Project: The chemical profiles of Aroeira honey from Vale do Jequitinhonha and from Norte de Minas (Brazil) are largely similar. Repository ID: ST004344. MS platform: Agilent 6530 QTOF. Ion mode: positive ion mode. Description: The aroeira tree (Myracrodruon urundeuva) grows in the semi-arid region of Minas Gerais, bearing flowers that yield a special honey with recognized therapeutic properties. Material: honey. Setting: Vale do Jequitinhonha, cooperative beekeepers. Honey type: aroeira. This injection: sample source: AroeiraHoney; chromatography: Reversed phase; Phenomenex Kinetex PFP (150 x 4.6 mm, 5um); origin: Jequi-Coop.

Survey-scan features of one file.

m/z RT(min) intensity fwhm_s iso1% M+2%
1108.328 2.58 1.4e3 7 103 -
187.019 2.58 1.3e3 4 - -
277.053 2.58 1.3e3 3 - -
434.125 2.58 1.2e3 4 - -
254.116 2.58 1.1e3 5 - -
229.030 2.58 1.1e3 3 - -
440.175 2.58 1.0e3 7 - -
703.196 2.59 3.7e3 4 61 -
114.092 2.59 3.1e3 4 - -
530.157 2.59 3.0e3 2 - -
301.140 2.59 2.4e3 3 - -
532.634 2.59 2.0e3 6 - -
259.117 2.59 1.9e3 5 - -
694.191 2.59 1.7e3 6 54 -
1352.423 2.59 1.6e3 6 86 -
1271.395 2.59 1.6e3 8 114 -
1027.298 2.59 1.6e3 9 122 -
1011.829 2.59 1.3e3 6 - -
677.198 2.59 1.0e3 5 - -
490.162 2.59 1.0e3 3 - -
1263.392 2.59 9.5e2 4 - -
1029.822 2.60 3.9e3 6 - -
767.228 2.60 2.8e3 7 - -
356.144 2.60 2.2e3 9 - -
1352.921 2.60 1.2e3 8 114 -
783.715 2.60 1.2e3 3 - -
536.218 2.60 1.1e3 4 - -
1038.308 2.61 2.1e3 6 - -
1175.367 2.61 2.1e3 8 68 -
1279.382 2.61 1.1e3 4 - -
235.168 2.62 1.0e3 2 - -
458.186 2.62 4.3e3 5 - -
602.228 2.62 2.0e3 2 - -
1337.421 2.62 1.1e3 7 - -
1643.513 2.62 9.7e2 3 - -
1499.474 2.62 9.6e2 3 - -
1532.984 2.63 9.6e2 3 - -
1288.390 2.64 2.5e3 5 88 -
156.076 2.64 2.1e3 4 - -
1038.803 2.64 1.3e3 5 - -
